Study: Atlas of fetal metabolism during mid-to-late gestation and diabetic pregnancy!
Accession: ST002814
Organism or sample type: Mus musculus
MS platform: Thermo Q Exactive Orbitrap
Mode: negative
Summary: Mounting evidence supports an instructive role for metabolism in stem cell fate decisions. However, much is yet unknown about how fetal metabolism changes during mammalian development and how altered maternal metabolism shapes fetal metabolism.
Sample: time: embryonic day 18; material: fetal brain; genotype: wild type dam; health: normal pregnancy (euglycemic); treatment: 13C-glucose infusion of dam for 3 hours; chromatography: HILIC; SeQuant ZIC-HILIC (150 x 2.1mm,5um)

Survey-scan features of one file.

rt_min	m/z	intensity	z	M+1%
5.64	487.1280	2.0e4	-	-
5.64	397.0623	1.9e4	-	-
5.64	244.0574	1.7e4	-	-
5.64	338.1070	1.6e4	-	-
5.64	325.0400	1.5e4	-	-
5.64	336.1180	1.4e4	-	-
5.64	152.9786	1.4e4	-	-
5.64	432.1028	1.1e4	-	-
5.64	126.0540	1.0e4	-	-
5.69	233.0760	1.7e5	1	13
5.69	143.0442	8.4e4	-	-
5.69	302.1336	5.0e4	-	-
5.69	417.0756	3.5e4	-	-
5.69	192.0860	2.4e4	-	-
5.69	208.0683	2.3e4	-	-
5.69	261.1478	2.2e4	-	-
5.69	455.0943	2.0e4	-	-
5.69	220.9344	1.7e4	-	-
5.69	298.9114	1.7e4	-	-
5.69	140.9761	1.6e4	-	-
5.69	272.0168	1.4e4	-	-
5.75	105.0174	1.2e5	-	-
5.75	784.1446	1.0e5	1	29
5.75	365.0334	9.5e4	-	-
5.75	391.5686	4.1e4	-	-
5.75	360.1023	3.2e4	-	-
5.75	302.0528	2.3e4	-	-
5.75	295.9936	2.1e4	-	-
5.80	149.0434	2.2e5	-	-
5.80	165.0748	2.0e5	1	11
5.80	115.0017	8.6e4	-	-
5.80	177.0386	3.8e4	-	-
5.80	433.0705	3.1e4	-	-
5.80	114.0490	2.6e4	-	-
5.80	341.0701	2.3e4	-	-
5.85	413.1334	7.3e4	-	-
5.85	347.0233	4.8e4	-	-
5.85	296.0716	4.1e4	-	-
5.85	145.0598	4.1e4	-	-
5.85	232.0632	3.0e4	-	-
5.85	423.0866	2.9e4	-	-
5.85	414.0684	2.8e4	-	-
5.85	246.1077	2.2e4	-	-
5.85	166.0455	1.9e4	-	-
5.85	283.0764	1.9e4	-	-
5.85	308.0108	1.8e4	-	-
5.85	278.0863	1.7e4	-	-
5.90	131.0442	1.7e5	-	-
5.90	88.0385	1.6e5	-	-
5.90	187.1067	1.5e5	-	-
5.90	381.0285	1.5e5	-	-
5.90	293.9952	1.1e5	-	-
5.90	254.0320	9.1e4	-	-
5.90	222.0421	8.7e4	-	-
5.90	242.0391	8.4e4	-	-
5.90	236.0029	8.4e4	-	-
5.90	414.1490	7.2e4	-	-
5.90	212.0213	7.0e4	-	-
5.90	114.0684	7.0e4	-	-
5.90	305.0605	5.7e4	-	-
5.90	205.0808	4.6e4	-	-
5.90	138.0208	4.3e4	-	-
5.90	406.8994	3.0e4	-	-
5.90	334.0997	3.0e4	-	-
5.90	253.0294	3.0e4	-	-
5.90	394.0726	2.7e4	-	-
5.90	320.0730	2.5e4	-	-
5.90	317.1096	2.3e4	-	-
5.90	376.0622	2.0e4	-	-
5.90	216.0129	1.9e4	-	-
5.90	127.9970	1.8e4	-	-
5.95	270.0635	2.1e5	1	16
5.95	594.2061	2.0e5	1	33
5.95	586.1745	1.5e5	1	35
5.95	252.1071	1.4e5	-	-
5.95	405.1014	1.4e5	1	21
5.95	180.0391	1.1e5	-	-
5.95	182.9948	9.3e4	-	-
5.95	180.0580	8.5e4	-	-
5.95	371.1069	7.3e4	-	-
5.95	117.0642	7.3e4	-	-
5.95	392.0572	7.2e4	-	-
5.95	312.1179	6.5e4	-	-
5.95	216.0856	6.0e4	-	-
5.95	135.0429	5.9e4	-	-
5.95	135.0214	5.4e4	-	-
5.95	180.0713	5.2e4	-	-
5.95	602.2379	5.1e4	-	-
5.95	180.0885	4.8e4	-	-
5.95	226.0371	4.7e4	-	-
5.95	401.1536	4.7e4	-	-
5.95	218.0204	4.6e4	-	-
5.95	217.1173	4.5e4	-	-
5.95	181.0613	3.9e4	-	-
5.95	166.0159	3.8e4	-	-
5.95	240.0528	3.6e4	-	-
5.95	336.8962	3.5e4	-	-
5.95	115.0512	3.2e4	-	-
5.95	379.0963	2.7e4	-	-
5.95	241.0922	2.7e4	-	-
5.95	215.1019	2.6e4	-	-
5.95	118.0675	2.4e4	-	-
5.95	421.0753	2.4e4	-	-
5.95	170.0803	2.2e4	-	-
5.95	232.9226	2.0e4	-	-
5.95	236.0221	2.0e4	-	-
5.95	369.1089	2.0e4	-	-
5.95	379.0128	2.0e4	-	-
5.95	235.9516	1.9e4	-	-
5.95	246.9597	1.7e4	-	-
5.95	313.0020	1.7e4	-	-
5.95	363.0183	1.6e4	-	-
5.95	107.0483	1.5e4	-	-
5.95	370.9525	1.5e4	-	-
6.01	399.0937	2.0e5	-	-
6.01	239.0017	1.8e5	-	-
6.01	114.0669	8.8e4	-	-
6.01	163.0380	8.3e4	-	-
6.01	227.1016	8.1e4	-	-
6.01	351.0714	8.1e4	-	-
6.01	282.0824	7.8e4	-	-
6.01	369.0958	7.6e4	-	-
6.01	135.0219	7.5e4	-	-
6.01	167.0111	6.7e4	-	-
6.01	333.0099	6.4e4	-	-
6.01	229.0462	5.7e4	-	-
6.01	332.1328	5.7e4	-	-
6.01	238.0053	4.6e4	-	-
6.01	564.1792	4.5e4	-	-
6.01	114.0509	4.3e4	-	-
6.01	333.9930	3.9e4	-	-
6.01	277.0844	3.8e4	-	-
6.01	309.0977	3.8e4	-	-
6.01	315.9821	3.5e4	-	-
6.01	283.0663	3.4e4	-	-
6.01	255.0330	3.4e4	-	-
6.01	232.0918	3.4e4	-	-
6.01	178.0525	3.0e4	-	-
6.01	132.0646	2.9e4	-	-
6.01	370.0664	2.6e4	-	-
6.01	308.0554	2.5e4	-	-
6.01	223.0704	2.3e4	-	-
6.01	119.0481	2.3e4	-	-
6.01	124.0054	2.2e4	-	-
6.01	162.0388	2.1e4	-	-
6.01	603.1446	2.0e4	-	-
6.01	244.1171	1.9e4	-	-
6.01	154.0602	1.8e4	-	-
6.01	427.0832	1.6e4	-	-
6.06	252.0641	1.8e5	1	17
6.06	132.0282	1.7e5	-	-
6.06	211.0374	1.4e5	-	-
6.06	334.9890	1.4e5	-	-
6.06	273.0267	1.2e5	-	-
6.06	316.9785	1.1e5	-	-
6.06	294.0857	9.0e4	-	-
6.06	308.9930	7.6e4	-	-
6.06	159.0755	7.4e4	-	-
6.06	279.0509	6.2e4	-	-
6.06	88.0022	4.8e4	-	-
6.06	378.1016	4.2e4	-	-
6.06	290.0861	4.0e4	-	-
6.06	331.0683	3.9e4	-	-
6.06	142.0489	3.9e4	-	-
6.06	311.1132	3.8e4	-	-
6.06	377.1539	3.4e4	-	-
6.06	180.0478	3.3e4	-	-
6.06	335.0404	3.0e4	-	-
6.06	324.0548	2.9e4	-	-
6.06	182.9789	2.8e4	-	-
6.06	401.0914	2.1e4	-	-
6.06	299.0960	2.0e4	-	-
6.06	86.0229	1.9e4	-	-
6.06	320.0599	1.8e4	-	-
6.11	522.2416	1.5e5	1	31
6.11	544.2238	1.1e5	-	-
6.11	326.0704	8.0e4	-	-
6.11	141.0649	7.0e4	-	-
6.11	135.0475	5.0e4	-	-
6.11	135.0165	4.8e4	-	-
6.11	356.1172	3.6e4	-	-
6.11	330.0646	3.6e4	-	-
6.11	114.0178	3.2e4	-	-
6.11	182.9448	3.1e4	-	-
6.11	220.0807	2.9e4	-	-
6.11	345.0648	2.2e4	-	-
6.11	175.0595	1.8e4	-	-
6.11	398.0546	1.5e4	-	-
6.11	151.0380	1.5e4	-	-
6.17	309.0442	1.4e5	1	19
6.17	135.0105	1.3e5	-	-
6.17	245.1124	1.3e5	-	-
6.17	362.1001	6.6e4	-	-
6.17	552.2554	5.0e4	-	-
6.17	356.0630	4.3e4	-	-
6.17	135.0321	3.7e4	-	-
6.17	160.0593	2.5e4	-	-
6.17	159.0389	1.5e4	-	-
6.17	114.9561	1.5e4	-	-
6.22	363.1512	8.7e4	-	-
6.22	182.9333	7.7e4	-	-
6.22	355.0494	7.7e4	-	-
6.22	339.1897	5.4e4	-	-
6.22	502.2735	5.2e4	-	-
6.22	238.0486	4.4e4	-	-
6.22	361.1228	3.5e4	-	-
6.22	193.0335	3.1e4	-	-
6.22	135.0064	2.4e4	-	-
6.22	347.0558	2.4e4	-	-
6.22	120.0647	2.3e4	-	-
6.22	304.0781	2.1e4	-	-
6.22	479.0752	1.6e4	-	-
6.22	127.0129	1.3e4	-	-
6.27	103.0018	1.3e5	-	-
6.27	133.0122	1.3e5	-	-
6.27	220.1171	1.3e5	-	-
6.27	73.0277	1.2e5	-	-
6.27	365.1174	1.1e5	-	-
6.27	347.1072	8.1e4	-	-
6.27	158.1165	8.1e4	-	-
6.27	141.0148	7.8e4	-	-
6.27	154.0158	6.0e4	-	-
6.27	160.0958	5.5e4	-	-
6.27	185.0048	5.1e4	-	-
6.27	206.1012	3.4e4	-	-
6.27	161.0548	3.0e4	-	-
6.27	184.9872	2.5e4	-	-
6.27	325.0386	2.4e4	-	-
6.27	224.9972	2.3e4	-	-
6.27	352.1221	2.1e4	-	-
6.27	201.1225	1.8e4	-	-
6.27	96.9829	1.6e4	-	-
6.27	269.2468	1.5e4	-	-
6.27	327.0745	1.4e4	-	-
6.32	383.1109	1.3e5	1	20
6.32	315.0908	1.1e5	1	31
6.32	99.0432	7.0e4	-	-
6.32	327.1571	6.6e4	-	-
6.32	345.1012	6.3e4	-	-
6.32	262.1279	5.8e4	-	-
6.32	90.9695	5.2e4	-	-
6.32	203.1019	4.6e4	-	-
6.32	195.0729	3.9e4	-	-
6.32	178.1066	3.4e4	-	-
6.32	383.2007	2.8e4	-	-
6.32	144.1010	2.7e4	-	-
6.32	173.0801	2.6e4	-	-
6.32	191.0540	2.6e4	-	-
6.32	455.0772	2.3e4	-	-
6.32	334.1959	2.1e4	-	-
6.32	296.1328	1.8e4	-	-
6.32	236.0756	1.8e4	-	-
6.32	341.0352	1.7e4	-	-
6.37	303.0561	1.2e5	-	-
6.37	335.0475	8.4e4	-	-
6.37	323.0767	8.1e4	-	-
6.37	437.0670	7.3e4	-	-
6.37	174.0387	7.1e4	-	-
6.37	182.9552	5.6e4	-	-
6.37	267.0235	5.4e4	-	-
6.37	197.0202	5.2e4	-	-
6.37	406.1452	3.1e4	-	-
6.37	456.1275	2.4e4	-	-
6.37	403.0254	2.3e4	-	-
6.37	350.1067	1.6e4	-	-
6.37	152.0696	1.5e4	-	-
6.43	142.9152	9.7e4	-	-
6.43	182.9353	8.8e4	-	-
6.43	140.9172	8.7e4	-	-
6.43	252.9335	8.1e4	-	-
6.43	254.9314	7.3e4	-	-
6.43	256.0576	2.7e4	-	-
6.43	353.0871	2.4e4	-	-
6.43	284.1232	2.3e4	-	-
6.43	435.0511	2.1e4	-	-
6.43	168.0162	1.9e4	-	-
6.43	261.9901	1.6e4	-	-
6.43	178.0700	1.5e4	-	-
6.43	230.9843	1.4e4	-	-
6.48	80.9150	1.8e5	-	-
6.48	307.0649	1.8e5	1	15
6.48	78.9171	1.7e5	-	-
6.48	359.0456	1.4e5	1	13
6.48	258.9805	1.3e5	1	18
6.48	146.0802	1.1e5	-	-
6.48	198.0695	8.9e4	-	-
6.48	257.0760	8.8e4	-	-
6.48	269.9601	7.8e4	-	-
6.48	271.9581	6.7e4	-	-
6.48	377.0559	4.4e4	-	-
6.48	223.0482	3.9e4	-	-
6.48	125.0336	3.4e4	-	-
6.48	192.9862	3.1e4	-	-
6.48	252.0528	2.8e4	-	-
6.48	357.0298	2.2e4	-	-
6.48	367.1024	1.7e4	-	-
6.53	293.0527	1.3e5	-	-
6.53	221.0508	1.2e5	-	-
6.53	218.0410	1.2e5	-	-
6.53	206.7871	5.8e4	-	-
6.53	96.9781	5.1e4	-	-
6.53	302.9997	4.7e4	-	-
6.53	272.0525	4.5e4	-	-
6.53	219.0347	4.4e4	-	-
6.53	204.7896	4.3e4	-	-
6.53	333.0664	4.2e4	-	-
6.53	220.0379	4.1e4	-	-
6.53	282.1175	4.0e4	-	-
6.53	224.0109	3.9e4	-	-
6.53	211.0815	3.0e4	-	-
6.53	268.9286	2.9e4	-	-
6.53	208.7844	2.9e4	-	-
6.53	449.1011	2.7e4	-	-
6.53	136.8755	2.3e4	-	-
6.53	283.0278	2.1e4	-	-
6.53	221.0413	1.7e4	-	-
6.53	378.0947	1.7e4	-	-
6.59	92.9261	1.4e5	-	-
6.59	165.0320	1.2e5	-	-
6.59	94.9232	1.1e5	-	-
6.59	196.0629	7.2e4	-	-
6.59	132.8658	6.9e4	-	-
6.59	239.1131	6.2e4	-	-
6.59	190.0490	5.4e4	-	-
6.59	254.8802	5.1e4	-	-
6.59	252.8822	4.9e4	-	-
6.59	158.8446	4.7e4	-	-
6.59	306.0105	4.3e4	-	-
6.59	295.0493	4.3e4	-	-
6.59	134.8631	4.2e4	-	-
6.59	312.9061	3.6e4	-	-
6.59	150.8845	3.5e4	-	-
6.59	330.9166	3.2e4	-	-
6.59	188.0657	3.2e4	-	-
6.59	74.9601	2.8e4	-	-
6.59	218.9389	2.8e4	-	-
6.59	174.9761	2.6e4	-	-
6.59	290.9525	2.3e4	-	-
6.59	402.1046	2.0e4	-	-
6.59	156.9654	1.8e4	-	-
6.64	201.8000	9.9e4	-	-
6.64	357.0650	8.9e4	-	-
6.64	227.0039	6.9e4	-	-
6.64	304.0137	6.8e4	-	-
6.64	255.8203	6.6e4	-	-
6.64	257.8173	5.3e4	-	-
6.64	572.0752	4.2e4	-	-
6.64	327.0842	3.9e4	-	-
6.64	179.8400	3.7e4	-	-
6.64	358.1230	2.8e4	-	-
6.64	403.5526	2.5e4	-	-
6.69	134.8926	1.6e5	-	-
6.69	262.9941	1.5e5	-	-
6.69	305.0427	9.1e4	-	-
6.69	325.0923	5.7e4	-	-
6.69	369.1177	5.0e4	-	-
6.69	191.0651	2.7e4	-	-
6.69	364.9822	2.2e4	-	-
6.74	185.0104	2.2e5	-	-
6.74	381.0284	1.8e5	1	18
6.74	210.9296	1.7e5	-	-
6.74	187.0898	1.7e5	-	-
6.74	260.9962	1.6e5	-	-
6.74	326.0623	1.6e5	-	-
6.74	344.0728	1.5e5	-	-
6.74	225.0635	1.5e5	-	-
6.74	348.0847	1.3e5	-	-
6.74	294.9913	1.3e5	-	-
6.74	244.0211	1.2e5	-	-
6.74	366.0546	1.1e5	-	-
6.74	371.1337	1.0e5	-	-
6.74	220.0563	1.0e5	-	-
6.74	285.0435	7.4e4	-	-
6.74	418.1092	6.9e4	-	-
6.74	346.0693	6.5e4	-	-
6.74	280.1018	5.7e4	-	-
6.74	286.9101	5.2e4	-	-
6.74	184.0798	4.7e4	-	-
6.74	363.0197	4.7e4	-	-
6.74	132.0646	4.4e4	-	-
6.74	209.9322	4.3e4	-	-
6.74	222.0633	4.3e4	-	-
6.74	288.9908	4.3e4	-	-
6.74	222.0538	3.9e4	-	-
6.74	355.1029	3.8e4	-	-
6.74	290.9890	3.7e4	-	-
6.74	369.0824	3.6e4	-	-
6.74	243.9217	3.4e4	-	-
6.74	228.9542	3.2e4	-	-
6.74	174.0064	3.2e4	-	-
6.74	72.9913	2.9e4	-	-
6.74	269.0132	2.9e4	-	-
6.74	246.9603	2.6e4	-	-
6.74	288.9071	2.5e4	-	-
6.79	161.0071	2.2e5	-	-
6.79	247.0387	2.2e5	1	21
6.79	195.0085	1.8e5	-	-
6.79	259.0893	1.7e5	-	-
6.79	118.0624	1.5e5	-	-
6.79	311.1064	1.5e5	-	-
